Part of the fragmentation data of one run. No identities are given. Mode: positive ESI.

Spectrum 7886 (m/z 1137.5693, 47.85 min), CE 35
450.2725 343
658.9813 232
745.7264 149
847.3433 369
935.9711 249
984.7935 999
1053.5453 239
1084.4867 543
1098.7114 738
1105.1388 293
1114.2646 69

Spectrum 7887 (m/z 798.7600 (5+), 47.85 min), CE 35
783.6983 67
894.4399 32
955.0674 37
955.7726 44
957.7718 35
958.5012 44
960.8788 58
961.7559 56
965.3152 875
966.4713 41
968.8101 50
969.4227 55
970.0274 67
972.6995 162
973.3769 999
980.2607 317
1971.6017 38
1985.9645 46

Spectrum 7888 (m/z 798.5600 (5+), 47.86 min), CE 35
755.6399 39
772.4316 46
783.8702 49
789.4385 24
951.1506 41
955.4850 115
958.3130 57
960.7264 54
961.7924 70
965.1575 784
966.0696 56
968.5505 55
969.6292 73
973.1807 999
980.1895 235
1985.8619 28
1992.3788 50
1997.6937 47

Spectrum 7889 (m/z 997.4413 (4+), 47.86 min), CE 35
944.3695 121
946.4225 166
947.1056 110
951.2948 603
951.9103 271
965.2109 247
969.6997 148
973.1553 239
980.0144 145
986.8542 127
1192.3558 137
1201.3154 999
1202.0680 231
1273.2825 121
1287.2214 115
1291.2137 108
1296.9010 221
1297.6992 234

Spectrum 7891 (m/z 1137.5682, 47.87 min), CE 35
466.3531 195
524.7339 301
539.2588 108
630.9733 132
635.5767 252
973.7654 161
987.5801 999
997.6575 256
1026.2927 442
1030.1743 143
1093.6819 410
1098.8085 119
1104.4120 856
1119.1504 184
1119.9290 637
1120.7053 357

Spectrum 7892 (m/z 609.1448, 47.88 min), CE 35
176.9376 170
207.2154 214
221.0295 77
297.0464 426
317.3763 153
339.0213 112
369.1262 104
380.9341 239
422.0884 82
423.2888 161
441.1548 204
473.3696 74
500.9537 69
549.1335 132
573.2095 231
586.7341 106
591.0491 999
592.7784 96

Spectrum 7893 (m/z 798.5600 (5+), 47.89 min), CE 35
772.3891 23
773.3179 23
783.6127 34
901.3284 23
950.9005 69
953.9646 44
955.4605 135
958.2471 53
960.7219 79
961.7662 70
964.6161 38
965.2271 846
966.4206 26
968.7280 53
969.6973 62
973.1379 999
975.7227 25
980.1960 241

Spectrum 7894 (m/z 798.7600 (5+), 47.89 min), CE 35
772.3677 41
778.6990 33
783.5789 49
944.4575 25
951.0233 61
955.4418 117
958.3299 41
961.0401 57
961.9590 32
964.7183 77
965.3509 702
966.4405 41
969.0707 57
970.0078 48
973.3022 999
980.3464 192
1921.7452 68
1969.1687 47

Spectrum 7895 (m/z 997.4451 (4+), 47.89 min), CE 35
939.6072 87
944.2537 126
946.1886 112
947.4028 115
950.8815 186
951.5724 682
960.8188 96
965.3472 222
969.8785 90
973.2662 149
986.5645 178
1192.2483 200
1200.9072 197
1201.6470 999
1286.7186 135
1297.1361 244
1297.8676 128
1306.4713 121

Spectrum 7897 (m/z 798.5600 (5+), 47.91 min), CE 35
772.4854 41
783.6677 58
785.7224 26
789.2825 31
950.8093 45
951.4512 32
954.6924 37
955.5727 97
958.3452 53
960.9228 48
961.8835 30
965.2212 802
966.2161 24
968.6069 35
969.3066 55
970.0511 36
973.2178 999
980.3380 180

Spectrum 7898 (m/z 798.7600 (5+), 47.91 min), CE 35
772.4831 42
778.6802 64
951.0746 77
953.9060 41
954.9423 43
955.5565 109
958.3851 57
960.7585 57
961.6304 49
965.2598 795
966.3749 45
968.5230 39
969.4407 79
972.5767 59
973.2873 999
980.3496 258
1958.9017 64
1991.5314 43

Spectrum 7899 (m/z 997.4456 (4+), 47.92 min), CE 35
939.8518 290
944.2505 142
946.6514 251
951.1013 484
951.8534 652
965.3168 342
970.0220 125
973.2222 249
986.4818 153
1139.0386 125
1139.6594 137
1192.0442 303
1201.2627 999
1202.0793 389
1286.3480 122
1296.9507 247
1297.6311 226
1978.4299 194

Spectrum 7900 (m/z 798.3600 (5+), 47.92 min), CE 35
772.4576 59
778.7134 23
783.7271 43
789.4440 33
901.4760 38
950.8041 52
953.7673 48
955.2169 83
955.9587 23
958.2395 32
960.7297 62
961.8135 40
965.1306 974
969.0904 60
969.9601 30
973.0853 999
980.1675 299
1953.3636 143

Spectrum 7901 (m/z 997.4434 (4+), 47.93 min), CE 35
939.6733 157
944.4780 115
946.7371 238
951.5103 999
965.2769 203
966.8875 90
973.1329 212
980.0947 104
986.5437 279
1139.4329 150
1192.1816 220
1201.2721 725
1202.2051 352
1273.3005 93
1286.4064 152
1287.5455 97
1297.0457 228
1297.8036 163

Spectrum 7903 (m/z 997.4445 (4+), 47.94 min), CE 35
946.8496 263
950.7242 128
951.5468 999
965.0151 182
965.7024 157
973.1489 276
979.9307 108
986.4451 204
1139.3224 127
1186.8389 98
1192.2349 193
1201.0601 389
1201.7073 585
1202.4423 199
1273.5696 127
1286.6393 127
1297.3214 420
1306.6654 99

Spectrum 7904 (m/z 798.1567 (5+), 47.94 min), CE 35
772.3672 46
783.4465 28
940.4973 23
951.0230 32
955.3465 104
958.3124 50
960.4907 53
961.6504 79
965.1330 799
966.2266 41
968.5600 47
969.5678 89
973.0928 999
980.0459 275
1963.5385 42
1972.2325 26
1975.9236 30
1991.5134 49

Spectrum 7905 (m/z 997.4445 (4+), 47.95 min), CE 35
939.6390 216
943.8486 172
946.9474 272
950.9031 405
951.5248 936
965.1763 268
969.7964 235
973.1528 304
986.4691 210
1139.3149 264
1186.7181 166
1192.3136 284
1201.2021 999
1201.8290 423
1273.7343 153
1296.8898 318
1297.5980 229
1306.6384 195

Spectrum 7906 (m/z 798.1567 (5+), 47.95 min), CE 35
778.8596 33
783.6536 45
894.4221 51
951.1087 55
954.9658 50
955.7044 110
960.7698 74
961.7361 69
964.7028 103
965.4332 999
966.8032 45
968.6136 54
969.7070 102
973.0107 563
973.6110 658
980.3334 364
1950.9484 74
1979.5111 33

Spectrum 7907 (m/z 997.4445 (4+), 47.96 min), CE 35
944.5435 217
946.3433 274
947.0103 234
950.7671 247
951.4119 552
952.0129 472
965.3326 397
966.2400 201
969.7477 190
973.3035 512
980.4751 232
986.6792 237
1139.3920 275
1192.1168 194
1201.2667 999
1202.0076 655
1287.4244 177
1297.6722 524

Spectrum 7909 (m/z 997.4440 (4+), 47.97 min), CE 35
940.1469 228
943.9509 236
946.5510 385
947.3065 284
951.2577 999
951.9792 464
965.0558 333
969.6915 228
973.5022 436
986.4581 425
1139.6844 262
1192.0530 347
1201.1932 883
1201.9800 999
1297.0355 368
1297.8683 238
1932.2156 375
1968.6117 400

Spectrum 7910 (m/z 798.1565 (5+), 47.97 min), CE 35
772.2618 41
778.5656 34
783.5507 47
940.2017 44
954.9971 86
955.6077 62
958.1829 90
960.6169 46
961.5988 50
965.0881 797
965.8862 44
968.8049 62
969.7878 37
973.0959 999
980.1272 269
1957.2782 51
1988.1547 67
1999.3495 88

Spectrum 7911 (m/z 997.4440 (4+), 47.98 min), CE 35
943.7646 140
944.5320 188
946.6146 307
951.3979 999
965.2314 219
973.1746 366
986.3000 215
1139.4492 197
1192.4182 192
1195.3656 133
1201.1670 729
1201.8579 429
1286.2395 173
1296.9412 319
1297.6650 134
1306.4940 155
1978.6832 138
1990.7181 160

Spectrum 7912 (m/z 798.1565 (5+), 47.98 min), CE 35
778.4307 36
783.5964 27
940.7215 29
944.8150 38
950.9675 38
953.7016 38
955.6138 147
958.2282 54
960.7470 37
961.6286 55
962.3257 32
965.0281 480
965.7350 483
968.6318 49
969.2864 67
970.0930 51
973.3660 999
980.2822 285

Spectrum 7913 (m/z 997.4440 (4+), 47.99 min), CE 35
940.3998 174
944.2087 171
946.6310 361
947.4556 199
950.9020 245
951.6191 999
965.3931 293
966.3616 170
973.1951 369
974.0852 173
980.2089 213
986.8848 212
1139.5209 235
1192.5040 235
1201.3491 859
1202.1700 787
1296.8636 233
1297.5822 342

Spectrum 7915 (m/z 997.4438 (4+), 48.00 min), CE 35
939.8127 200
944.5176 157
946.7651 273
951.4340 988
960.8005 124
965.2388 310
969.7006 135
972.9012 266
979.8129 220
986.6208 240
1139.3311 210
1186.5903 143
1192.0077 283
1200.8484 284
1201.5210 999
1297.1606 447
1306.2515 144
1967.4674 122

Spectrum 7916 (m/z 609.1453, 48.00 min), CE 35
177.0743 180
297.1359 822
333.1748 266
339.0309 328
356.2518 101
356.9835 165
359.4200 80
363.2265 84
369.1347 301
380.9970 584
382.9346 250
411.3167 85
415.1890 130
423.1292 342
440.3651 269
440.9841 999
590.2205 142
591.1849 535

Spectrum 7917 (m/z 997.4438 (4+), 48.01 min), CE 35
940.3112 167
944.2942 140
946.5748 211
947.3896 270
951.0597 357
951.7714 999
965.0726 212
966.0310 246
973.3899 322
986.4463 191
1139.9238 183
1191.8799 191
1201.1853 585
1201.8177 465
1202.4312 381
1297.0546 264
1297.8488 302
1988.0406 478

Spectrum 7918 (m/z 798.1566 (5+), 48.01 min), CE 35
772.6126 42
778.7916 31
783.7695 34
950.9753 65
954.1829 33
955.3880 89
956.2033 41
960.7901 69
961.6627 54
965.3115 825
968.5508 40
969.3145 41
970.0950 36
973.3347 999
980.2151 220
980.9763 42
1985.1536 69
1990.3962 159

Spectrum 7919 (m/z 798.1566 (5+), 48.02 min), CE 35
772.4708 55
778.8284 35
784.2153 41
789.3375 41
950.7825 47
955.8013 98
958.3542 54
961.4332 72
964.7602 128
965.5165 773
968.9243 81
969.8896 52
973.2798 999
974.0667 173
980.3821 273
1953.7385 40
1978.3446 37
1994.5231 91

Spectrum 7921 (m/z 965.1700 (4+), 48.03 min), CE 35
933.2688 122
935.4568 187
939.6897 114
940.5071 184
941.5316 161
946.4498 183
947.3168 146
953.9208 288
1181.1682 227
1185.7526 121
1186.6113 325
1190.1819 107
1195.1033 739
1195.8419 999
1242.0874 111
1247.4973 109
1253.5404 495
1263.1532 158

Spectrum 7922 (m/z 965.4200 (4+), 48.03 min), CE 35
933.1661 145
935.6780 182
940.5330 330
942.0335 169
946.4224 139
947.3979 183
953.6479 181
1180.4945 110
1185.9554 235
1189.3037 118
1195.2083 738
1195.9971 999
1230.5393 105
1243.8313 144
1253.0175 116
1253.6511 233
1254.3300 156
1881.5079 173

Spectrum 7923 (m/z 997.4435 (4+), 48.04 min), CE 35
944.2402 161
946.7683 338
951.4503 938
952.1792 297
965.1606 193
966.1377 208
969.6777 208
973.7479 225
986.5643 204
1186.8079 157
1192.0547 185
1201.1938 417
1201.9534 999
1287.5813 164
1292.3798 174
1297.1217 327
1297.9476 270
1986.1765 354

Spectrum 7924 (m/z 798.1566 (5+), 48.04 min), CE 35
772.1135 60
778.8261 38
785.6686 28
950.6877 39
953.5230 30
955.2346 125
957.9791 67
960.5270 70
961.5782 46
964.9323 886
965.9712 52
968.3831 59
969.5436 87
972.9980 999
973.6890 33
979.9725 287
1974.6451 167
1990.9303 53

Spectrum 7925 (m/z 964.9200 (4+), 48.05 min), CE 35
922.5103 41
935.2150 59
936.2665 73
940.4409 143
941.9918 82
946.3262 63
953.6171 127
1181.0179 58
1185.7222 98
1186.4972 134
1189.5647 80
1195.4109 999
1238.7812 42
1242.8365 69
1244.1427 66
1247.6404 55
1253.2965 265
1254.0175 58

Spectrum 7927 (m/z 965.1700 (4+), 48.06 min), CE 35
932.9815 79
935.7504 92
940.1157 141
940.8691 107
941.9268 160
947.3298 154
953.6783 223
1180.9619 142
1185.9839 311
1189.7878 78
1195.3201 999
1196.1168 351
1216.2900 85
1229.4622 78
1247.8344 80
1253.3960 384
1262.5933 89
1979.8539 111

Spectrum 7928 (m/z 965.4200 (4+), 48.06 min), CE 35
932.6352 104
934.8730 112
935.6556 103
940.4792 196
941.6836 100
946.8382 169
953.5015 108
954.1863 104
1180.5293 103
1185.7914 128
1186.7085 205
1195.4259 999
1196.1790 472
1253.2618 167
1253.9934 269
1928.3348 155
1975.7609 104
1985.1852 127

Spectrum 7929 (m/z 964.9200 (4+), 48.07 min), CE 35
932.4748 158
935.1456 135
936.1021 177
939.8306 239
940.5535 243
941.9345 231
953.6412 294
1180.6277 140
1186.0852 422
1189.6118 200
1195.0730 771
1195.6835 999
1229.5482 130
1244.3203 133
1247.6244 162
1253.5844 483
1262.8870 121
1977.1609 134

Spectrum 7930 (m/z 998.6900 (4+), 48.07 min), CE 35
944.6675 420
946.5724 552
951.3264 991
952.0598 779
965.3275 404
970.1753 240
973.4221 658
980.2998 277
986.5570 419
987.2581 273
1139.3816 243
1192.0840 297
1201.3939 985
1202.0129 999
1202.8132 335
1297.0814 436
1297.7534 498
1947.2240 278

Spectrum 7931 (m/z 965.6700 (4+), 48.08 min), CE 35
932.4480 144
933.6448 131
936.5576 134
940.3832 324
942.1126 174
946.4849 179
947.4315 149
954.1562 184
1149.9070 125
1181.1310 138
1186.4072 367
1195.4705 999
1196.2076 663
1244.4456 118
1253.4690 304
1254.3047 138
1981.4617 157
1992.9088 170

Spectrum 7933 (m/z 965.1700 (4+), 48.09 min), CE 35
934.9182 92
935.8873 173
940.2857 218
941.0272 88
942.0374 171
946.3262 94
947.0696 91
953.6541 186
1185.6438 142
1186.3123 178
1189.9865 100
1195.1001 616
1195.7852 999
1243.7380 121
1247.3441 92
1253.4078 263
1254.1804 136
1994.4089 151

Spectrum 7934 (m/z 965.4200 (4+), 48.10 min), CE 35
932.9911 118
935.2792 182
940.1638 220
940.9485 156
941.8465 111
946.4058 164
947.5984 133
953.8475 293
1181.1760 130
1185.9412 180
1186.6552 111
1195.0786 436
1195.8252 999
1242.7814 126
1247.7107 111
1253.3019 361
1253.9548 190
1263.1626 147

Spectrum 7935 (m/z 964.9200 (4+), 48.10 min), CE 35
935.0633 102
936.0892 107
940.3709 145
941.9299 134
946.4379 101
947.4566 75
953.8000 258
1180.4873 110
1186.2144 197
1189.4006 84
1194.9171 241
1195.5521 999
1243.0273 74
1247.5391 70
1253.3196 224
1254.0183 83
1262.6650 75
1993.1510 70

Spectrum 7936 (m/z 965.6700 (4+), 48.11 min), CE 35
935.8566 96
940.4470 151
941.2222 95
942.1514 123
946.7119 158
947.5781 150
954.2006 123
1181.2178 107
1186.0540 179
1186.8435 115
1190.2314 107
1195.0015 186
1195.6957 999
1196.6089 193
1248.3091 96
1253.5085 259
1254.1777 160
1999.4835 147

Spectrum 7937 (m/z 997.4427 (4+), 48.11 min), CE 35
944.5779 306
946.7458 259
947.4191 162
951.1447 320
951.9546 984
965.0728 152
965.7539 224
973.3506 352
986.5352 220
1192.4449 295
1201.1157 298
1201.8738 999
1202.8092 202
1287.9918 171
1297.3346 355
1306.6677 146
1981.3539 258
1986.8160 259

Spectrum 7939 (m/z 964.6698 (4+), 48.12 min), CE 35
933.4457 105
940.3906 165
942.0380 175
946.4241 139
947.2475 76
953.6428 104
954.2747 101
1181.4958 79
1186.0586 129
1187.0227 105
1189.9425 98
1194.9270 112
1195.6173 999
1196.3768 276
1253.4816 190
1254.2578 153
1263.0052 91
1988.9689 114

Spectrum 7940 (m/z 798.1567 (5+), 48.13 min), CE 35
772.8676 42
783.8971 56
789.3698 40
951.0148 43
954.4499 33
955.6275 110
958.1252 38
960.8494 52
961.6501 56
962.4343 39
964.7055 81
965.4721 987
968.8173 48
969.8600 78
972.7566 106
973.4067 999
980.2228 218
980.8564 107

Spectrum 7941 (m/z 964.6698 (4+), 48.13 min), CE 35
932.2752 64
935.1384 65
939.5791 59
940.4052 159
941.8229 121
946.3948 144
947.3583 55
953.5690 118
1180.6050 113
1185.9951 218
1189.0654 67
1195.2714 999
1229.8491 71
1243.9495 70
1247.2948 68
1253.3643 333
1262.8793 116
1992.1232 76

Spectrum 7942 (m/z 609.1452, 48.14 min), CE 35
297.1342 521
298.0121 228
309.1484 144
339.1907 378
369.1214 201
380.8732 406
382.0538 244
399.1770 268
423.1024 256
424.1507 165
441.0244 733
442.0314 241
447.9645 170
531.8782 272
552.7834 276
573.4175 264
591.1695 999
592.4752 660

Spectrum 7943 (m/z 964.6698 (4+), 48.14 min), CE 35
933.2312 87
935.1753 98
936.3658 150
939.9084 150
940.8215 159
942.1149 196
946.5474 148
947.5171 135
953.7996 179
1181.5604 108
1186.1754 192
1189.9060 102
1195.6122 999
1196.5427 296
1242.8728 87
1253.3521 157
1254.0864 264
1989.5009 84

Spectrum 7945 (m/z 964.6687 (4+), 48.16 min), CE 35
932.3173 86
933.3743 60
934.9575 108
940.4295 181
941.8350 141
946.4004 131
947.3344 98
953.4985 107
1149.5938 64
1180.6033 115
1185.9460 224
1189.3568 81
1195.3191 999
1229.6326 82
1243.8875 71
1247.4199 79
1253.3093 291
1262.6392 143

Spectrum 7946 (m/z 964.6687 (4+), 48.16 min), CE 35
932.8751 125
935.5366 89
940.8860 256
942.2170 91
946.6003 103
947.4079 95
953.8397 205
954.6062 86
1180.8312 90
1186.0854 149
1186.7595 117
1195.2540 379
1196.0101 999
1244.1772 95
1247.9900 85
1253.6472 333
1254.5122 96
1262.9376 96

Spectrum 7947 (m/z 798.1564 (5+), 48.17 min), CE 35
783.2031 39
950.9999 60
955.1663 101
957.9129 53
960.5560 69
961.6514 49
965.0346 734
965.9094 42
969.3809 53
972.2974 36
973.0012 999
979.9537 230
1957.7977 57
1964.4430 50
1982.1018 44
1993.9318 40
1994.7947 139
1999.1686 64

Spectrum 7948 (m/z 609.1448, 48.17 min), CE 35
237.8342 164
296.9631 305
298.2333 317
309.2952 170
338.9722 270
361.2057 569
380.7031 287
416.0553 267
420.2468 211
423.4958 115
441.0714 674
442.0872 244
529.4898 139
580.0915 113
591.3721 999
592.3122 439
593.3856 178
595.9058 123

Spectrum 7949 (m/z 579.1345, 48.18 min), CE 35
177.1345 359
272.1536 137
331.1289 226
384.9103 128
395.0100 133
409.3167 172
410.9432 265
417.0711 107
447.0685 118
452.9470 108
475.9183 377
514.7783 130
533.1661 162
541.1485 173
550.2693 206
560.4036 295
561.3239 999
563.6804 403

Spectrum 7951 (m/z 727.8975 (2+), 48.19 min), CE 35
326.1873 96
439.3123 88
582.3702 166
605.8607 106
627.0565 502
648.5714 144
653.4034 227
662.4021 999
663.0258 350
681.3378 128
710.0722 151
719.1146 100
828.4412 88
873.3693 141
915.5127 225
1016.5778 183
1123.7231 108
1244.6162 151

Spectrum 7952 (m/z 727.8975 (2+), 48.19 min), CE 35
326.1367 71
540.3051 82
582.3846 71
606.0100 71
627.1354 412
648.6556 106
653.3482 101
654.0424 90
662.6168 999
681.4741 87
710.2767 69
719.1675 90
915.4609 139
986.4871 86
1016.4641 97
1123.5474 76
1244.6566 100
1245.6390 71

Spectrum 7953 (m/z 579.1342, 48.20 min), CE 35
177.1916 108
365.0513 59
366.9805 106
393.2194 40
399.1597 29
410.4907 150
411.2049 32
416.1819 35
482.7612 27
489.4621 27
518.6922 72
534.3793 118
537.2735 27
542.4501 50
543.1619 32
548.4270 203
561.0419 999
570.4581 230

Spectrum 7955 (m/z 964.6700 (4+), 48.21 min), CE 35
934.8343 82
936.0258 79
940.2935 154
941.9717 74
946.3459 126
947.2820 92
953.5076 189
1180.4696 88
1185.9214 301
1195.3165 999
1215.8008 112
1229.7329 95
1247.3541 83
1248.5732 83
1253.2941 350
1262.6880 101
1940.9130 105
1978.6652 85

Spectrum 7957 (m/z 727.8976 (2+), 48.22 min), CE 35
326.1859 74
439.3231 87
469.3596 100
562.5515 83
582.3627 123
626.8179 360
627.5323 126
644.2593 75
648.3690 107
653.2961 157
662.5610 999
719.0671 82
873.3596 87
915.5054 135
986.4622 98
1016.5710 168
1123.6659 99
1244.5161 147

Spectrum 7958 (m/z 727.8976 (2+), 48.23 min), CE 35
326.1975 89
469.3719 119
582.4581 118
605.9526 128
627.1050 589
648.3704 137
653.6115 301
662.4172 999
663.0675 463
681.4152 109
718.9924 104
873.4313 101
915.4572 195
986.5097 129
1016.5435 168
1123.5293 146
1244.6803 174
1245.6647 101

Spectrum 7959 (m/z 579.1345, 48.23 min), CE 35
177.0197 193
207.1122 105
219.2079 102
331.0983 246
339.0588 109
367.3315 82
369.3381 100
373.2018 107
384.8890 179
409.4950 190
411.1185 76
443.4525 67
479.8041 80
521.2344 93
537.1708 78
554.4568 133
560.0909 129
561.1475 999

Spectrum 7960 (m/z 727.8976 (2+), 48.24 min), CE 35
469.2861 136
582.3620 105
605.8377 89
627.1307 530
628.0197 145
648.6141 225
653.4982 247
662.4361 999
663.0897 723
681.4279 109
719.1745 162
873.3408 82
915.4708 153
986.4700 84
1016.6254 185
1017.6182 87
1123.6294 104
1244.6223 94

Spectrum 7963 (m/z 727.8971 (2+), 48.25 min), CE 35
469.3691 81
540.2837 83
582.4454 74
605.7749 82
627.0298 476
648.4623 132
653.4797 175
662.5630 999
681.3942 97
710.1048 76
719.0767 93
873.4380 80
915.4677 189
986.4785 97
998.4192 87
1016.5720 143
1123.5751 90
1244.6021 136

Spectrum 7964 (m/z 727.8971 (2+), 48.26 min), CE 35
326.1775 68
582.4057 76
606.1489 84
627.0806 563
648.4324 80
653.6130 188
662.6025 999
663.4710 97
681.4288 78
719.1290 93
828.4959 74
915.4407 125
916.3818 67
986.4263 97
1016.4396 121
1123.5532 91
1244.6254 124
1245.6577 72

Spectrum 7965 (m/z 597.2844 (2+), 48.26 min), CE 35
507.1487 43
509.1507 127
517.8049 50
522.9878 126
531.6706 360
565.7175 63
574.6633 999
575.3904 41
579.7031 186
583.2414 426
588.4365 32
876.1827 48
916.4549 120
1013.3878 63
1017.2286 72
1044.3813 60
1045.3152 78
1062.3257 672

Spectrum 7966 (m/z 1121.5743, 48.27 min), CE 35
667.0269 36
765.8384 305
870.0981 66
878.2117 141
890.2408 439
903.3674 71
913.7235 90
961.1593 81
965.1038 297
990.2279 999
991.1110 113
1060.3379 31
1060.9943 223
1070.0686 187

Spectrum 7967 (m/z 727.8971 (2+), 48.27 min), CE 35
469.3481 69
540.3250 72
582.3474 112
605.9850 74
627.1608 438
648.6675 129
653.3558 79
654.0991 86
662.6465 999
663.5500 190
681.3257 67
710.1260 89
719.1088 147
915.6031 123
986.4521 70
1016.5317 130
1123.5360 70
1244.6144 106

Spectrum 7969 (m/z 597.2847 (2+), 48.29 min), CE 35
507.1642 35
509.1503 145
514.1320 34
517.7700 44
522.9122 183
531.7263 377
565.7588 79
574.6740 999
575.4227 38
579.5638 146
583.2697 468
876.2402 62
916.2508 133
1013.4578 36
1017.2955 67
1044.4143 52
1045.3268 71
1062.3319 599

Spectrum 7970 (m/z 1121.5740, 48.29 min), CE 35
348.2591 73
546.4949 156
619.0239 141
621.7279 57
644.2706 76
724.1117 125
746.0450 106
778.7130 113
820.5460 191
873.1713 144
878.6521 198
889.9915 250
890.6068 100
969.7697 98
990.1556 999
1044.3555 179
1089.2896 263
1104.2180 76

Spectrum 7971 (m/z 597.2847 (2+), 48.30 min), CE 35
509.3754 132
517.7420 50
523.0179 234
531.8632 460
565.6985 57
566.3338 51
574.6413 999
575.2540 430
579.7711 152
583.4610 587
588.3359 176
876.3215 66
916.3140 120
1013.3320 50
1017.2073 51
1045.3557 111
1062.3762 630
1063.4807 233

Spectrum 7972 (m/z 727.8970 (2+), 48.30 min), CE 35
326.2231 79
469.3229 111
540.2791 86
582.3644 108
605.9235 90
627.1309 416
628.1519 88
648.6414 119
653.5773 222
662.6368 999
663.5115 184
681.5189 92
710.1528 97
719.1269 131
915.3965 119
986.4384 90
1016.4820 109
1123.6775 101

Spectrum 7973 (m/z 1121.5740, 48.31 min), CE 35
363.0179 69
490.0520 162
592.0326 170
666.3293 89
678.9773 160
742.4587 228
758.0012 346
778.1741 74
789.9856 373
795.3436 119
878.0248 265
879.4261 98
889.9097 280
990.0555 999
991.2258 109
998.5404 95
1028.7328 58
1038.4449 81

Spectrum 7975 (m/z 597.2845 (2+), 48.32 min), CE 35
507.0260 35
508.8723 40
509.4899 99
517.7128 51
522.9974 203
531.6831 301
565.7366 76
574.6442 999
575.7354 39
579.7761 157
583.2741 474
876.2812 48
916.2833 140
1013.4086 61
1017.3080 57
1044.5093 47
1045.3036 80
1062.3933 619

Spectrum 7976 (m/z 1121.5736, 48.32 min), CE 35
530.1057 43
566.1168 76
646.0889 65
678.3201 98
778.0497 129
779.1483 123
828.0150 45
870.4318 93
878.0737 278
890.1464 237
947.5588 174
970.1453 49
990.1116 999
1014.4359 285
1082.0466 46
1089.8601 126
1105.5033 79
1106.7744 91

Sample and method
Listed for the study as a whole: food metagenome, blank sample
MS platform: LTQ-FT (Thermo Fisher Scientific)
Run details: organism: food metagenome; food: Tofu
Project: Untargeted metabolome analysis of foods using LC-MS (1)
